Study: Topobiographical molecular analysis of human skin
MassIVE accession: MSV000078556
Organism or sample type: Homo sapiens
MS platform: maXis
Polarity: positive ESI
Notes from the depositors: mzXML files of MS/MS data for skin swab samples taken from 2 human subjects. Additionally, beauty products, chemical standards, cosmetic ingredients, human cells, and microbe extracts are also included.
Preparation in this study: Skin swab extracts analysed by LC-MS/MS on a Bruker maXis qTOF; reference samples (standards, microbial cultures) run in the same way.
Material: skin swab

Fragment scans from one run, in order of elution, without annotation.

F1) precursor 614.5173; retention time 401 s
mz,intensity
133.0871,235
155.1454,100
177.1126,193
183.2103,100
221.1383,243
254.1456,89
263.1700,85
265.1638,116
280.1472,93
281.7568,96
283.1735,108
285.2684,96
307.1710,85
309.0695,85
309.1892,123
315.2908,96
327.2043,85
337.1017,127
338.1083,181
371.2254,147
415.2523,181
509.4141,108
573.4254,93
597.4561,999
598.4601,370
599.4650,120
612.4703,204
612.9575,139

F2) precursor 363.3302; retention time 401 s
mz,intensity
99.0555,66
105.0332,69
106.0366,94
107.0717,56
112.1200,64
113.1348,53
125.1335,53
127.1490,102
133.0855,750
149.0235,53
151.0943,135
152.0580,64
152.1021,61
163.0766,130
164.0813,97
165.0838,58
169.1956,206
177.1129,173
195.1215,999
213.2182,58
219.0239,53
243.1734,56
253.2547,53
254.2184,53
257.2467,79
275.2586,51
301.2749,64
305.2435,61

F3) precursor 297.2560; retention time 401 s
mz,intensity
113.1348,284
123.1153,203
125.0001,351
131.1147,257
135.1219,270
224.0276,297
237.1347,324
257.2488,999
258.2558,257
261.2304,297
275.2603,257
276.2644,189
277.2198,338

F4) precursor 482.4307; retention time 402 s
mz,intensity
97.1063,83
117.0916,58
118.9382,64
125.0957,75
133.0867,164
137.0934,61
141.1148,83
142.1132,64
143.1080,61
177.1119,370
183.2115,167
195.1240,111
227.2369,83
243.1548,81
248.0871,67
271.2570,109
283.1754,693
284.1768,97
315.2884,89
378.2124,78
378.9221,64
413.1904,81
421.3508,70
435.2809,64
435.3348,78
447.3019,106
465.3775,999
466.3810,462

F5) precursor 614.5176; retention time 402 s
mz,intensity
113.0630,138
133.0854,293
136.1129,138
161.1137,207
177.1097,321
178.1137,138
221.1370,264
255.2330,201
272.2581,138
315.2867,293
324.3675,189
325.3708,166
337.1012,275
339.8738,143
341.1689,172
353.2118,189
359.7281,143
360.8012,275
374.3115,155
395.3706,155
415.2530,275
465.3733,166
583.3754,143
597.4566,999
598.4662,494
603.9506,459
612.4711,350
612.9620,494

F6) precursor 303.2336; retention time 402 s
mz,intensity
107.0722,71
111.1243,84
113.0573,114
121.1010,62
145.0856,999
146.0954,53
155.0651,74
163.0795,68
193.1884,62
201.1490,390
219.1597,59
231.0692,71
242.1420,93
295.0894,59
301.1543,49

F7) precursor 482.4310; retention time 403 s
mz,intensity
117.0916,49
127.1525,60
131.0714,58
133.0841,348
134.0873,55
165.9662,51
177.1128,133
183.2099,53
186.1247,58
187.1405,51
195.1230,89
199.1233,51
221.1372,111
222.1390,60
224.1734,53
265.1598,51
271.2649,91
283.1757,644
284.1776,155
310.3008,49
312.1808,51
325.3134,51
421.3451,100
422.1331,55
465.3787,999
466.3801,281
467.3861,51
479.2835,55

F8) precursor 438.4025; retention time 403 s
mz,intensity
105.0154,61
113.0059,58
127.1475,67
133.0877,325
141.1678,67
143.0652,70
151.0970,61
177.1117,95
195.1231,113
197.1183,61
214.1959,70
215.1834,58
221.1395,123
227.2363,58
239.1483,895
240.1513,141
271.2593,58
277.1568,64
287.1956,61
315.2889,80
385.3033,61
396.2526,64
405.3326,95
415.1769,61
420.9942,74
421.3535,999
422.3551,328
423.3575,120

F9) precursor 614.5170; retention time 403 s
mz,intensity
133.0880,413
161.1188,138
177.1129,398
183.2097,123
221.1371,233
255.2318,478
265.1676,134
271.2617,168
284.2617,123
309.1532,96
315.2903,322
325.1961,123
335.2712,100
371.2292,165
415.2549,593
416.2563,115
471.8652,96
505.7948,115
553.4400,107
597.4584,999
598.4592,417
599.4686,145
600.4883,100
603.9667,207
605.8972,100
608.3773,165
612.4633,199
612.9604,123

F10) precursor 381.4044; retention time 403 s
mz,intensity
97.0748,346
111.0913,259
112.0989,432
115.1057,240
125.1056,221
133.0876,307
138.1126,250
139.1253,288
140.1269,231
153.1365,355
169.1323,442
177.1133,644
183.1480,221
195.1235,778
195.1970,231
211.1776,413
213.2222,384
227.1278,423
239.2105,298
257.2499,221
293.2991,279
309.3259,307
324.3065,221
337.3591,567
349.3587,211
353.3512,240
363.3082,999
379.3654,288

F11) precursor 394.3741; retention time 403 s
mz,intensity
125.0956,50
125.1305,69
127.1430,58
133.0851,87
134.0862,55
150.0298,69
170.0921,58
177.1122,135
183.2124,50
195.1224,766
196.1232,55
228.2370,61
271.2594,82
296.1867,58
296.2448,63
311.2471,61
312.2566,42
325.2019,82
327.2131,50
332.2021,53
353.1653,100
371.1792,50
377.3237,999
378.3274,143
379.3382,63
392.3521,55

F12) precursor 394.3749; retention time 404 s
mz,intensity
115.0845,76
133.0851,209
149.0245,73
157.1153,60
173.1290,67
177.1123,57
183.2096,101
194.1042,67
195.1212,888
196.1274,60
207.2151,73
217.1038,63
223.2041,63
227.2380,86
247.2486,60
269.2278,60
271.2705,60
296.1868,70
312.2705,41
315.2834,60
353.1744,92
362.1947,63
374.1961,73
377.3253,999
378.2916,73
378.3312,301

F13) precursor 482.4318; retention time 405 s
mz,intensity
127.1475,42
133.0858,204
177.1139,240
183.2099,41
199.1248,60
221.1378,86
239.1512,60
265.1589,60
272.2654,44
283.1751,895
284.1811,164
315.2917,47
440.1850,44
459.2792,46
465.3780,999
466.3807,236
467.3787,59
480.4203,47

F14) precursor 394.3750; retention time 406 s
mz,intensity
133.0858,149
141.0675,45
151.0986,42
183.2106,51
195.1225,999
196.1285,141
377.3269,630
378.3327,167

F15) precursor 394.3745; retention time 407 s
mz,intensity
133.0863,224
151.0953,52
177.1108,127
195.1229,999
196.1257,112
377.3281,436
378.3290,130

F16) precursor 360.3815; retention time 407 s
mz,intensity
91.0507,85
101.0562,90
105.0331,365
106.0510,123
125.1357,109
128.1696,104
145.1056,128
157.0157,109
163.0759,999
163.1227,109
185.0805,275
222.1450,99
268.2896,95
269.0940,104
315.2092,128
317.3058,95
321.2348,95
335.2349,99
341.2108,71
342.1722,99
358.2620,90

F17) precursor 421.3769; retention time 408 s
mz,intensity
111.0070,273
129.0186,372
133.0875,398
139.0016,497
157.0135,387
177.1118,130
185.0811,563
186.0856,107
213.0749,793
214.0784,105
217.0355,550
218.0380,184
221.1361,92
239.1474,466
240.1538,82
259.1548,999
260.1559,347
269.1369,94
271.2563,64
273.0952,606
274.1022,105
287.1485,133
329.1609,405
330.1604,102
361.2220,257
362.2304,158
365.1920,82
403.2340,71

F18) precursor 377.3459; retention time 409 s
mz,intensity
89.0615,52
101.0241,61
126.0246,52
133.0874,359
134.0895,110
141.1643,94
145.1056,72
151.0950,171
156.8562,52
157.1053,52
177.1119,196
180.0719,55
195.1226,999
196.1302,121
281.2421,55
329.1255,58
334.2454,52
334.2963,52
361.2228,52
375.2993,215

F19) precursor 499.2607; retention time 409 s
mz,intensity
95.0852,76
105.0342,541
147.0447,70
155.1082,76
177.0907,999
178.0940,139
179.0968,70
195.1193,86
198.1553,76
198.1861,66
211.1833,76
243.1484,86
245.1397,76
255.2347,83
256.2321,129
289.2072,76
305.1531,66
327.2059,73
357.1572,70
360.8035,83
377.1928,269
379.2074,73
393.1283,73
397.1713,73
417.3390,70
418.3470,73
426.2155,70
445.3250,96

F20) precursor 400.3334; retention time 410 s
mz,intensity
109.1007,95
111.0078,281
129.0192,504
139.0022,145
157.0141,590
171.0659,109
171.1283,104
175.0234,177
185.0814,999
186.0886,141
197.0960,95
213.0730,241
217.0330,345
217.0745,118
229.1601,86
231.0873,114
233.2290,127
259.1559,871
260.1564,150
281.2515,82
299.1744,95
303.2875,86
329.1760,91
361.2201,168
367.3282,95
383.3263,86
398.2140,104
398.2598,82

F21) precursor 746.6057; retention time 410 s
mz,intensity
105.0338,204
107.0874,262
111.9200,223
133.0864,611
163.1150,204
171.1335,262
174.9675,242
200.0967,223
208.1462,281
226.1454,213
240.1044,194
271.2659,504
283.2580,378
309.2883,242
327.2095,213
339.2033,213
351.2043,204
355.2735,291
383.1833,223
421.3573,339
521.4111,223
538.3851,204
547.3307,233
726.9927,204
729.5338,999
730.5305,339
732.4492,204
744.5571,242

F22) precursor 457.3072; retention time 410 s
mz,intensity
109.1006,52
113.1348,52
120.0792,52
125.0578,59
133.0848,216
134.0908,55
143.1103,62
151.0984,62
159.1002,57
163.1480,55
175.0148,57
177.1147,57
183.2176,52
195.1211,326
211.2064,52
215.1338,52
247.1391,55
268.2303,57
283.2302,52
299.2555,55
303.7654,62
338.7940,57
361.2719,52
377.3274,999
378.3234,338
379.3322,64
438.3251,59
438.3664,55

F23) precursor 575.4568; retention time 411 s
mz,intensity
124.0770,142
159.1146,230
161.1404,154
169.0487,130
172.1258,148
185.1279,142
210.0926,148
213.1699,159
227.1219,248
249.1120,136
255.2184,130
283.2557,313
321.1670,130
371.2251,130
395.3683,278
413.3759,999
414.2820,136
414.3768,230
414.4601,148
419.7182,142
438.1641,148
474.3690,136
558.4135,130
559.3723,130
567.3377,142
572.4644,331
573.3807,177
573.4639,154

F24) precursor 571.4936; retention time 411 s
mz,intensity
131.0691,42
133.0854,217
150.1419,42
161.1379,42
177.1115,96
178.1182,49
183.2084,62
221.1362,250
243.7595,49
271.2595,66
272.2656,72
283.1740,153
304.1779,42
311.2155,42
315.2898,68
353.2168,68
371.2263,609
372.2317,148
413.3773,76
465.3730,55
472.2539,45
509.9795,45
510.4780,45
537.0020,83
553.4299,999
554.4349,263
555.4373,76
569.2856,53

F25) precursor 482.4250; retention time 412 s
mz,intensity
133.0859,164
177.1107,125
183.2097,60
221.1367,60
239.1473,63
283.1751,905
284.1773,111
315.2903,48
399.3037,96
400.3102,80
401.3126,46
465.3782,999
466.3810,278
467.3763,91

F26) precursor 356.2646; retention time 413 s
mz,intensity
127.1497,548
146.1084,392
151.1155,372
163.0693,568
170.9931,372
197.2253,999
222.1627,411
259.2620,255
311.1875,470
313.3046,255
314.2850,372
331.3019,372
337.3348,431
354.3367,255
354.4216,372

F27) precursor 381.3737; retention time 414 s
mz,intensity
105.0694,622
107.0853,716
119.0835,547
121.0988,415
125.1023,415
127.1520,452
129.0670,584
135.1202,434
145.1004,735
153.1582,452
158.1037,434
159.1152,999
159.1554,509
184.0744,509
197.2300,509
200.1501,471
201.1696,434
205.2080,452
213.1665,490
228.1868,415
242.2008,528
252.1589,434
255.2209,660
261.2574,678
282.2425,641
290.1648,528
341.2223,452
359.2245,471

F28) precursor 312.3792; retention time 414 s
mz,intensity
91.0557,380
105.0310,380
109.0924,380
111.1186,999
117.0700,440
125.1321,879
139.1449,380
149.0234,480
149.0590,699
153.1287,480
209.2261,480
227.2080,380
227.2362,600
293.1935,400
297.2398,260

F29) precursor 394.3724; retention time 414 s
mz,intensity
133.0852,137
151.0950,62
177.1127,59
183.2104,50
195.1227,999
196.1255,75
377.3245,347
378.3281,65

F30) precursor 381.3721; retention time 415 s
mz,intensity
107.0851,615
112.0947,442
115.0524,442
121.1045,500
133.1021,999
141.1644,423
143.0913,519
145.1005,672
145.1223,461
158.1012,403
163.1480,500
177.1598,423
195.1248,442
196.1203,788
199.1501,403
213.1613,692
241.1892,480
251.0520,442
275.2679,692
286.2630,442
287.2685,596
297.1764,403
299.2720,461
329.2374,403
333.2139,442
338.3690,442
352.3193,403
363.3132,403

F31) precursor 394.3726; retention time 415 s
mz,intensity
89.0652,44
107.0689,46
127.1475,82
133.0856,160
134.0925,42
141.1620,44
149.0186,48
151.0975,80
177.1098,146
183.2107,52
195.1227,999
196.1292,180
209.0508,42
213.1380,52
223.1209,46
224.8824,50
248.1747,46
335.2457,42
349.2982,42
359.3058,42
377.3262,747
378.3330,70
380.3631,40
394.3717,42

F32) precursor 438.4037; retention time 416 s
mz,intensity
133.0858,188
151.0973,75
152.0996,61
177.1114,117
183.2109,70
195.1213,48
221.1385,66
239.1489,999
240.1535,94
421.3528,959
422.3553,178

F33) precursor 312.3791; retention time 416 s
mz,intensity
105.0315,266
121.0988,333
130.0763,316
149.0259,466
149.0587,999
149.1351,333

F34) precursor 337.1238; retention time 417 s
mz,intensity
141.1644,969
156.1350,606
189.1067,636
214.8657,575
247.2455,666
254.9639,636
265.2570,575
273.2519,696
335.1148,606
335.1803,999

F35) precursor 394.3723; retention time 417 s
mz,intensity
107.0689,136
125.1312,73
128.0639,77
133.0864,209
141.1111,73
151.0969,129
177.1145,51
183.2116,77
195.1237,999
196.1256,62
231.2052,70
315.1669,73
353.1633,70
359.2700,62
374.1846,95
374.3076,70
377.3268,804
378.3238,110
379.3416,77

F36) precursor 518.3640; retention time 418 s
mz,intensity
97.0632,80
105.0403,67
123.0428,83
133.0846,77
144.0776,67
151.0984,70
175.1385,61
177.0895,77
178.1004,67
210.1071,80
221.1380,77
239.1478,86
265.1848,77
271.2628,58
272.2536,70
281.1996,61
300.2896,61
321.1564,67
349.2659,74
365.2963,64
377.2000,67
421.3515,999
422.3556,377
438.3810,595
439.3838,77
475.1966,70
477.3530,61
503.3088,64

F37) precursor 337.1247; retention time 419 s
mz,intensity
109.1029,286
111.1138,300
121.0982,314
135.1173,999
165.1246,271
165.1731,271
207.1407,300
247.2345,257
260.0043,300
265.2531,414
287.2023,286
335.1221,785

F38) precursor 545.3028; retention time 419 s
mz,intensity
103.0263,255
105.9916,255
131.0727,255
133.0224,233
142.9389,999
160.9487,422
183.1423,255
186.1356,255
194.0433,233
225.2255,233
229.1296,244
237.0721,266
239.0858,244
245.1460,277
259.1043,244
265.1039,255
276.1549,266
289.2173,422
309.2773,277
397.2935,266
421.3016,355
425.3183,388
441.3114,699
442.3165,555
465.3170,466
466.3121,344
507.4774,255
511.3634,255

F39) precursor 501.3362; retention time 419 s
mz,intensity
112.0821,75
133.0854,191
151.0984,81
167.1079,63
177.1121,69
183.2187,69
207.8767,60
211.1371,72
220.1758,60
225.0256,63
239.1494,322
249.1404,72
255.1162,69
266.1667,83
271.2647,113
315.2903,128
321.1671,69
377.3284,83
379.1442,63
387.2376,63
415.1845,66
421.3523,999
422.3569,248
423.3586,83
456.2024,66
458.3040,83
483.2875,63
501.3433,66

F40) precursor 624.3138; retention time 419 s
mz,intensity
105.0333,502
110.0726,60
115.0588,55
123.1112,55
133.0835,68
163.0740,999
164.0792,264
177.1148,97
207.0606,55
212.1350,71
221.1178,264
222.1153,60
226.0677,55
239.1262,58
263.2426,55
279.1928,55
283.2628,92
312.2652,63
329.7354,60
369.1302,152
372.2602,78
428.1837,58
478.7962,63
514.3711,65
547.8743,63
621.4041,76
622.0149,71
622.4087,60

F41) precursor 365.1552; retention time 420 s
mz,intensity
105.0317,250
140.9943,216
147.0640,216
175.0149,386
189.0028,261
191.1407,216
198.0434,227
202.1550,272
215.1776,227
251.0487,999
251.1371,227
252.0470,182
285.1322,409
285.1709,284
318.1584,227
321.1491,193
327.2500,170
328.2533,216
339.1696,216
340.1707,170
344.1901,295
362.1871,227
363.2066,216
363.2544,193
363.3051,216

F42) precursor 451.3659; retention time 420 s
mz,intensity
125.1334,77
141.1163,95
166.0840,75
210.1474,75
247.2391,103
255.2308,98
264.2629,75
273.2551,98
289.1851,95
289.2561,106
315.2739,86
316.2548,86
370.2873,98
370.3156,106
373.3069,227
379.2968,126
391.3235,92
397.3093,344
398.3194,149
400.3115,75
413.2646,92
415.3195,999
416.2065,83
416.3237,594
433.3305,726
434.3337,192
435.3268,135
449.3108,109

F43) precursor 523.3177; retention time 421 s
mz,intensity
98.9942,78
123.0847,84
133.0855,143
161.1203,71
175.1313,75
177.1103,97
197.2300,78
215.1342,75
221.1420,75
223.1506,88
229.1510,91
270.1353,81
271.2570,149
277.2230,71
283.2838,75
299.1985,71
315.2858,188
327.2062,360
394.1894,78
439.1094,71
443.3347,509
444.3352,165
465.3766,71
498.4980,75
506.2778,75
509.4039,999
510.4031,117
521.2173,97

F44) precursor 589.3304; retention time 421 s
mz,intensity
99.0456,301
117.0894,274
127.1475,301
142.9383,452
177.1179,424
187.1242,342
191.1077,356
193.0641,301
195.0582,424
217.0686,287
227.1241,315
265.1039,534
304.1364,301
309.2037,370
309.2773,397
312.2476,315
315.1668,287
339.0203,315
360.8262,301
467.2899,520
469.3517,767
485.3530,999
510.4329,712
559.9557,301
570.2492,287
570.4014,287
583.4328,383
587.3782,383

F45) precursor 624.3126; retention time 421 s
mz,intensity
95.0852,71
105.0319,321
107.0853,86
123.0472,82
124.0793,89
149.0647,78
157.1028,71
163.0749,999
164.0772,293
177.1095,75
221.1192,314
232.8557,75
254.1454,114
261.1436,75
287.1484,82
306.2516,86
355.2323,78
369.1322,125
385.3151,75
396.7950,86
409.2916,78
427.1680,114
428.1708,75
429.3710,139
487.3520,86
564.0826,78
604.9299,78
607.2647,96

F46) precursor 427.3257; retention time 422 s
mz,intensity
128.0616,628
129.0541,542
137.0073,656
147.0688,656
167.0385,542
185.0846,599
189.1203,542
191.1792,599
195.1637,628
203.1597,542
217.1536,599
237.1102,542
239.0827,542
251.0898,771
253.1989,628
270.1353,628
271.1591,999
274.9305,827
278.1971,542
285.2481,913
331.2896,599
342.1831,656
373.2505,656
383.3688,599
390.3099,542
395.3824,628
411.3650,856
425.2946,542

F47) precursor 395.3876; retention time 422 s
mz,intensity
97.1043,53
111.1187,65
119.0863,60
133.0861,263
145.1012,157
147.1174,59
151.0974,59
159.1156,130
163.1450,57
177.1121,106
183.2095,45
187.1496,43
195.1229,576
196.1279,52
199.1487,43
227.1765,49
241.1930,62
255.2089,62
271.2622,85
275.2718,45
289.2844,91
377.3259,999
378.3317,271
379.3300,62

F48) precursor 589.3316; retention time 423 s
mz,intensity
123.1166,525
133.0829,899
134.0909,949
142.9355,699
177.1119,999
197.9679,525
199.1249,599
221.1298,525
230.1665,725
232.1315,625
239.1812,525
265.1655,550
328.6750,674
330.2411,599
333.2409,550
339.1156,525
376.2256,575
397.2388,575
410.3744,550
469.3535,699
485.3377,699
500.3458,599
509.4048,650
510.3987,774
578.9229,550
579.9156,550
586.1061,575
587.3871,750

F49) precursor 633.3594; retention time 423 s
mz,intensity
124.0815,290
133.0813,290
134.0863,256
142.1677,256
142.9378,662
211.0996,279
221.1376,500
232.1343,349
239.0874,511
286.3035,337
310.2834,267
312.2863,256
314.7505,256
327.7565,639
329.6994,290
331.1848,267
342.1979,279
371.7888,267
513.3726,999
514.3778,778
516.3255,267
546.2794,383
622.9389,767
623.4364,337
625.4008,290
630.2328,615
631.2478,651
631.4424,767

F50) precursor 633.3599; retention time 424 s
mz,intensity
130.0831,82
135.1172,85
142.9381,193
151.0360,89
155.0933,85
195.0571,282
207.1149,93
221.0701,141
221.1415,85
239.0858,301
265.1007,189
269.1820,89
281.0895,119
283.1111,200
287.1443,301
338.1021,85
469.3373,119
513.3747,999
514.3805,398
529.3643,186
530.3723,85
553.3806,104
553.4308,145
565.6013,100
622.9345,119
624.4366,97
630.2486,178
631.4193,245

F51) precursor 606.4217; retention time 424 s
mz,intensity
105.0322,96
133.0866,155
135.1219,107
161.0950,84
162.9932,103
163.0753,227
177.1086,183
198.2281,88
214.1435,92
221.1372,207
238.1767,100
242.2565,96
247.0860,96
327.2095,119
329.3203,139
385.2136,92
395.3699,211
432.7377,92
486.3255,88
509.4065,557
510.4153,175
526.4286,999
527.4392,820
528.4381,107
531.3898,187
600.9266,151
601.4189,135
603.4211,100
